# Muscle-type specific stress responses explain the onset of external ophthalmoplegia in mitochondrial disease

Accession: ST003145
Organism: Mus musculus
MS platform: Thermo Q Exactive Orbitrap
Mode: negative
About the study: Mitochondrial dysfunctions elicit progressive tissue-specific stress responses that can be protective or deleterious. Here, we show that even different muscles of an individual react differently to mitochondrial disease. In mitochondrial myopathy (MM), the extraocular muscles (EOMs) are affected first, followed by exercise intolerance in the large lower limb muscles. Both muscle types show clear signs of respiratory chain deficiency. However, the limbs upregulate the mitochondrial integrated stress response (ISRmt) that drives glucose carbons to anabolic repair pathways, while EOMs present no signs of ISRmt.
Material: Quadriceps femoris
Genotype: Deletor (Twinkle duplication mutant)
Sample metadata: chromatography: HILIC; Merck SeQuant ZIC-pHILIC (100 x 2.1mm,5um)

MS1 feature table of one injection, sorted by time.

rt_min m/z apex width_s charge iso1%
7.00 124.992 4.8e6 12 - -
7.00 60.942 8.4e5 23 - -
7.02 410.994 2.1e5 9 - -
7.02 135.971 2.0e5 14 - -
7.04 126.987 3.2e5 7 - -
7.04 352.059 2.5e5 7 - -
7.06 189.041 7.6e5 14 - -
7.08 329.048 1.1e6 20 - -
7.08 60.022 3.5e5 28 - -
7.08 136.028 2.5e5 10 - -
7.10 289.056 3.0e6 17 - -
7.10 345.022 4.4e5 17 - -
7.11 535.154 2.8e6 14 1 33
7.11 351.056 2.1e6 17 - -
7.11 557.138 1.2e6 13 1 28
7.11 157.013 6.5e5 17 - -
7.11 307.066 4.6e5 19 - -
7.11 89.048 3.9e5 20 - -
7.11 73.030 3.3e5 8 - -
7.13 129.019 1.9e6 6 - -
7.13 268.070 6.3e5 20 - -
7.13 162.077 6.1e5 12 - -
7.13 573.111 3.9e5 14 - -
7.13 579.119 3.6e5 13 - -
7.13 128.036 3.6e5 23 - -
7.15 191.020 3.0e6 70 - -
7.15 290.059 3.7e5 17 - -
7.17 163.061 1.4e6 15 - -
7.17 389.012 3.5e5 19 - -
7.19 305.030 1.3e6 19 - -
7.21 373.038 4.2e5 15 - -
7.23 192.023 3.1e5 14 - -
7.25 60.981 7.9e6 7 - -
7.25 89.024 1.3e6 14 - -
7.25 73.030 2.8e5 8 - -
7.29 61.005 6.4e6 9 - -
7.29 75.009 2.3e6 13 - -
7.29 116.960 1.8e6 14 - -
7.29 129.020 1.4e6 9 - -
7.31 102.057 2.7e5 13 - -
7.33 227.202 3.9e5 44 - -
7.33 115.040 2.0e5 12 - -
7.35 60.990 4.3e6 7 - -
7.39 204.913 1.2e6 30 - -
7.39 155.046 3.4e5 9 - -
7.41 132.030 3.4e5 7 - -
7.43 59.014 2.9e6 18 - -
7.43 149.046 7.0e5 12 - -
7.43 60.011 6.0e5 14 - -
7.43 59.996 4.2e5 73 - -
7.45 166.054 1.1e6 78 - -
7.45 101.061 4.3e5 29 - -
7.45 244.906 3.0e5 6 - -
7.46 129.020 1.1e6 9 - -
7.46 225.065 1.0e6 12 - -
7.48 203.083 6.5e6 15 1 16
7.50 136.041 5.3e5 9 - -
7.50 137.036 3.9e5 7 - -
7.50 281.031 1.9e5 8 - -
7.52 139.976 3.0e6 15 - -
7.52 236.994 5.2e5 12 - -
7.54 241.039 1.1e6 14 - -
7.54 221.020 5.2e5 12 - -
7.56 180.034 5.3e5 14 - -
7.58 135.971 3.6e5 13 - -
7.60 274.081 3.7e5 8 - -
7.64 164.065 3.3e5 11 - -
7.64 124.002 2.9e5 9 - -
7.66 101.025 2.4e5 7 - -
7.68 182.931 1.5e6 63 - -
7.68 222.099 1.4e6 18 - -
7.68 227.202 3.2e5 11 - -
7.70 60.980 8.0e6 6 - -
7.70 61.005 6.4e6 8 - -
7.70 163.061 4.2e6 13 - -
7.70 151.026 2.0e6 6 - -
7.72 59.014 3.0e6 33 - -
7.72 91.041 8.1e5 19 - -
7.74 200.942 4.9e5 22 - -
7.74 175.072 4.1e5 15 - -
7.74 89.027 3.3e5 8 - -
7.76 143.108 3.2e5 26 - -
7.80 139.976 4.7e6 18 - -
7.82 171.066 4.4e5 11 - -
7.83 242.078 2.1e6 13 - -
7.83 188.982 1.0e6 13 - -
7.83 250.982 7.0e5 9 - -
7.83 228.975 4.5e5 7 - -
7.83 244.948 3.1e5 12 - -
7.85 115.004 3.1e6 20 - -
7.85 173.008 6.4e5 9 - -
7.85 89.002 3.3e5 33 - -
7.85 152.023 2.5e5 12 - -
7.85 110.036 2.2e5 6 - -
7.87 71.014 1.0e6 25 - -
7.87 288.938 3.8e5 12 - -
7.87 222.885 3.2e5 12 - -
7.87 280.034 3.2e5 11 - -
7.89 152.996 7.2e5 12 - -
7.89 143.108 3.6e5 42 - -
7.91 61.005 3.3e6 7 - -
7.91 96.970 4.2e5 30 - -
7.91 243.082 3.2e5 9 - -
7.95 138.942 1.0e6 57 - -
7.99 93.046 4.5e5 12 - -
7.99 96.990 1.7e5 11 - -
8.01 116.960 6.9e6 22 - -
8.01 128.036 3.4e5 44 - -
8.03 61.006 8.2e6 5 - -
8.03 187.098 1.6e6 12 - -
8.03 243.062 5.9e5 13 - -
8.05 220.887 2.0e6 57 - -
8.07 59.997 5.1e5 89 - -
8.09 222.098 6.1e5 11 - -
8.09 237.124 2.5e5 21 - -
8.09 161.958 2.4e5 19 - -
8.11 60.980 4.3e6 9 - -
8.11 117.075 1.2e6 11 - -
8.11 59.985 5.6e5 157 - -
8.13 60.995 5.0e6 6 - -
8.13 59.014 3.0e6 30 - -
8.13 105.020 1.3e6 14 - -
8.13 114.056 2.6e5 8 - -
8.17 103.041 4.0e5 22 - -
8.17 282.888 3.7e5 15 - -
8.17 128.072 2.9e5 8 - -
8.19 179.056 3.2e5 15 - -
8.21 61.006 8.2e6 4 - -
8.21 233.078 8.3e5 12 - -
8.21 115.040 2.9e5 8 - -
8.22 320.844 6.6e5 28 - -
8.24 143.046 4.2e5 12 - -
8.24 376.119 3.3e5 9 - -
8.26 139.979 3.6e5 21 - -
8.32 420.800 2.9e5 25 - -
8.32 165.041 2.7e5 13 - -
8.32 101.025 2.1e5 9 - -
8.34 60.980 3.0e6 7 - -
8.34 97.984 8.7e5 38 - -
8.36 160.953 3.4e5 15 - -
8.36 253.093 3.1e5 5 - -
8.38 74.968 1.9e5 12 - -
8.40 276.854 4.8e5 49 - -
8.40 60.021 4.1e5 29 - -
8.40 64.001 2.8e5 9 - -
8.42 60.981 4.1e6 6 - -
8.42 172.926 2.4e5 9 - -
8.44 80.965 4.9e5 97 - -
8.46 114.056 6.7e6 5 - -
8.46 168.078 4.0e5 13 - -
8.48 95.986 7.9e6 39 - -
8.50 391.572 9.2e5 10 - -
8.52 114.056 7.9e6 7 1 8
8.52 61.006 2.9e6 5 - -
8.52 784.154 5.1e5 14 - -
8.52 351.925 3.3e5 6 - -
8.54 61.006 7.9e6 6 - -
8.54 183.966 9.4e5 54 - -
8.54 238.865 3.1e5 29 - -
8.56 154.916 4.1e6 68 - -
8.56 151.061 2.3e6 12 - -
8.56 135.030 1.2e6 14 - -
8.56 91.029 6.7e5 8 - -
8.56 157.123 5.3e5 71 - -
8.57 129.020 3.0e5 15 - -
8.59 119.002 1.1e6 57 - -
8.61 638.687 4.1e5 30 - -
8.63 59.014 3.0e6 5 - -
8.63 141.974 1.4e6 94 - -
8.63 430.740 3.2e5 28 - -
8.63 179.930 3.1e5 16 - -
8.67 292.544 6.9e5 9 - -
8.67 78.919 6.2e5 13 - -
8.67 80.917 5.9e5 10 - -
8.67 218.914 4.4e5 34 - -
8.69 398.818 2.2e6 51 - -
8.69 586.097 5.8e5 8 - -
8.71 598.731 6.2e5 38 - -
8.71 200.909 2.3e5 7 - -
8.71 117.963 2.2e5 7 - -
8.73 474.730 7.5e5 31 - -
8.73 457.889 3.6e5 7 - -
8.75 455.891 8.5e5 15 - -
8.75 498.774 7.9e5 50 - -
8.75 574.687 5.2e5 24 - -
8.75 275.987 3.7e5 7 - -
8.75 162.954 2.6e5 9 - -
8.77 512.685 5.2e5 30 - -
8.77 89.002 3.3e5 55 - -
8.77 74.968 2.8e5 38 - -
8.79 218.023 7.5e6 10 1 11
8.79 273.989 2.2e6 10 - -
8.79 338.816 1.8e6 40 - -
8.79 355.935 1.8e6 10 - -
8.79 555.848 4.9e5 9 - -
8.79 199.909 4.6e5 50 - -
8.79 118.964 2.4e5 7 - -
8.81 317.979 1.2e6 10 - -
8.81 400.816 7.7e5 35 - -
8.81 156.914 6.5e5 56 - -
8.81 262.904 3.4e5 64 - -
8.83 336.818 5.7e6 62 - -
8.83 256.870 3.6e5 54 - -
8.83 143.108 2.7e5 20 - -
8.85 238.859 3.6e6 63 - -
8.85 436.774 2.9e6 41 - -
8.85 59.014 2.8e6 23 - -
8.85 292.828 1.8e6 42 - -
8.85 438.772 1.4e6 33 - -
8.85 177.932 1.2e6 74 - -
8.85 536.730 1.2e6 43 - -
8.85 636.688 7.8e5 31 - -
8.85 144.991 3.5e5 27 - -
8.85 163.061 2.6e5 20 - -
8.87 164.039 1.4e6 7 - -
8.87 162.948 1.3e6 58 - -
8.87 101.025 1.3e6 12 - -
8.87 181.029 1.2e6 9 - -
8.87 674.646 5.5e5 15 - -
8.87 320.076 4.2e5 9 - -
8.87 242.895 4.2e5 70 - -
8.87 73.030 3.2e5 19 - -
8.87 129.020 1.9e5 13 - -
8.88 222.098 2.0e6 10 - -
8.88 84.009 1.3e6 93 - -
8.88 158.119 6.9e5 9 - -
8.88 156.991 4.4e5 7 - -
8.88 612.644 2.6e5 9 - -
8.90 200.981 1.3e6 10 - -
8.90 300.860 1.0e6 40 - -
8.90 300.937 4.8e5 10 - -
8.90 338.893 4.6e5 9 - -
8.92 254.872 1.5e6 62 - -
8.92 220.119 8.5e5 9 - -
8.92 159.965 3.9e5 22 - -
8.92 346.119 3.1e5 10 - -
8.94 374.774 1.5e6 35 - -
8.94 237.865 5.6e5 37 - -
8.94 99.046 4.0e5 9 - -
8.98 96.970 6.2e6 6 - -
8.98 173.082 9.9e5 8 - -
8.98 138.992 4.9e5 53 - -
9.00 161.953 4.7e5 88 - -
9.00 476.728 4.3e5 10 - -
9.00 500.773 3.9e5 43 - -
9.00 736.646 2.6e5 5 - -
9.02 60.981 5.3e6 5 - -
9.02 135.030 3.1e6 9 - -
9.02 200.904 2.3e6 64 - -
9.02 173.093 1.3e6 8 - -
9.02 538.728 5.9e5 34 - -
9.04 90.936 3.4e6 7 - -
9.04 215.033 5.0e5 10 - -
9.06 167.021 2.9e6 9 - -
9.06 204.977 3.4e5 6 - -
9.08 245.043 9.7e5 8 - -
9.08 337.821 2.3e5 7 - -
9.10 134.926 3.8e6 8 - -
9.10 139.985 1.2e6 6 - -
9.10 60.999 1.0e6 19 - -
9.10 274.835 9.9e5 17 - -
9.10 412.748 7.7e5 20 - -
9.10 366.761 5.8e5 19 - -
9.10 510.707 3.6e5 14 - -
9.12 383.115 3.4e5 8 - -
9.12 314.789 3.0e5 8 - -
9.14 90.936 4.8e6 6 - -
9.14 113.952 3.0e6 10 - -
9.14 230.846 1.2e6 17 - -
9.14 115.949 1.0e6 13 - -
9.14 304.778 5.2e5 11 - -
9.14 238.801 4.3e5 7 - -
9.14 448.706 3.9e5 16 - -
9.14 141.980 2.9e5 14 - -
9.14 232.843 2.6e5 9 - -
9.14 92.935 2.4e5 9 - -
9.16 61.006 6.8e6 6 - -
9.16 310.794 2.2e6 19 - -
9.16 248.811 1.4e6 11 - -
9.16 410.750 1.2e6 17 - -
9.16 112.896 5.8e5 7 - -
9.16 234.882 4.3e5 13 - -
9.16 368.758 4.0e5 16 - -
9.16 250.809 3.2e5 14 - -
9.16 276.833 2.1e5 11 - -
9.18 174.879 1.2e6 16 - -
9.18 384.727 6.8e5 12 - -
9.18 322.744 4.7e5 9 - -
9.18 320.747 4.7e5 9 - -
9.18 164.869 4.5e5 16 - -
9.18 184.832 4.3e5 5 - -
9.18 484.683 3.7e5 6 - -
9.18 166.866 3.4e5 8 - -
9.18 182.835 2.7e5 7 - -
9.18 446.727 2.5e5 7 - -
9.19 90.936 5.6e6 7 - -
9.19 134.926 4.8e6 9 - -
9.19 108.902 4.7e6 11 - -
9.19 110.899 3.0e6 11 - -
9.19 246.814 1.7e6 11 - -
9.19 92.933 1.7e6 16 - -
9.19 312.792 1.4e6 17 - -
9.19 372.795 1.1e6 17 - -
9.19 386.724 6.5e5 12 - -
9.19 240.798 4.6e5 8 - -
9.19 376.714 2.5e5 7 - -
9.19 378.711 2.4e5 8 - -
9.21 98.967 5.4e6 16 - -
9.21 228.848 2.7e6 19 - -
9.21 172.882 2.5e6 17 - -
9.21 139.985 2.3e6 9 - -
9.21 346.771 6.5e5 14 - -
9.21 61.012 5.9e5 8 - -
9.21 302.781 5.8e5 13 - -
9.21 486.680 3.7e5 9 - -
9.21 450.704 2.9e5 17 - -
9.23 113.952 3.1e6 6 - -
9.23 272.838 1.8e6 19 - -
9.23 136.923 1.5e6 19 - -
9.23 115.949 8.5e5 7 - -
9.23 348.768 5.9e5 9 - -
9.23 374.792 5.0e5 19 - -
9.23 512.704 4.5e5 12 - -
9.23 472.750 4.3e5 8 - -
9.23 610.666 3.5e5 12 - -
9.23 144.991 3.3e5 27 - -
9.25 61.005 5.3e6 3 - -
9.25 60.988 1.3e6 14 - -
9.25 168.007 3.1e5 17 - -
9.27 60.980 7.6e6 3 - -
9.29 298.862 3.6e6 65 - -
9.29 59.014 2.5e6 15 - -
9.29 216.916 1.8e6 14 - -
9.29 260.906 1.8e6 71 - -
9.29 474.730 5.7e5 8 - -
9.29 240.858 5.1e5 8 - -
9.29 218.914 3.2e5 19 - -
9.29 430.740 2.3e5 12 - -
9.31 294.826 5.7e5 10 - -
9.31 360.862 5.4e5 20 - -
9.31 376.772 4.9e5 19 - -
9.31 313.048 4.8e5 6 - -
9.31 638.687 2.9e5 9 - -
9.31 131.046 2.2e5 8 - -
9.33 614.898 5.9e5 8 - -
9.33 115.976 5.0e5 30 - -
9.35 576.941 9.3e5 17 - -
9.35 514.939 8.2e5 17 - -
9.35 676.900 4.7e5 16 - -
9.35 578.939 3.7e5 7 - -
9.37 102.057 3.5e5 42 - -
9.37 198.910 3.2e5 14 - -
9.39 141.551 6.4e5 12 - -
9.41 439.028 4.1e6 15 1 16
9.41 476.984 1.9e6 17 - -
9.41 538.984 1.3e6 17 - -
9.41 359.017 6.2e5 16 - -
9.43 517.193 5.9e6 10 1 28
9.43 377.028 5.1e6 15 1 13
9.43 321.061 3.2e6 14 - -
9.43 617.152 2.6e6 10 1 35
9.43 414.983 1.5e6 16 1 15
9.43 717.109 9.4e5 12 - -
9.43 421.017 6.8e5 9 - -
9.45 141.049 3.4e6 9 - -
9.45 333.038 1.3e6 15 - -
9.45 795.276 1.2e6 7 - -
9.45 757.320 8.7e5 6 - -
9.45 195.125 7.1e5 13 - -
9.45 166.099 5.8e5 14 - -
9.45 755.066 4.4e5 10 - -
9.45 222.088 4.4e5 9 - -
9.47 277.071 5.7e6 14 1 12
9.47 240.112 2.5e6 12 - -
9.47 168.078 2.2e6 9 - -
9.47 125.001 6.9e5 14 - -
9.47 114.056 3.5e5 35 - -
9.49 248.044 1.3e6 14 - -
9.49 379.026 8.6e5 14 - -
9.49 421.194 8.3e5 12 - -
9.49 239.126 5.9e5 10 - -
9.49 397.159 3.2e5 7 - -
9.51 61.006 7.3e6 6 - -
9.51 478.982 4.4e5 15 - -
9.51 103.015 3.8e5 36 - -
9.52 578.938 2.9e5 5 - -
9.54 60.998 1.2e6 9 - -
9.54 274.177 6.4e5 12 - -
9.54 97.005 6.2e5 8 - -
9.54 294.949 4.4e5 9 - -
9.54 75.009 3.8e5 77 - -
9.54 332.905 2.8e5 8 - -
9.56 157.037 1.3e6 12 - -
9.56 308.099 7.0e5 9 - -
9.56 59.025 6.6e5 9 - -
9.56 74.025 4.1e5 14 - -
9.56 198.910 3.8e5 16 - -
9.56 103.041 3.7e5 27 - -
9.56 194.993 3.2e5 13 - -
9.58 181.072 1.5e6 14 - -
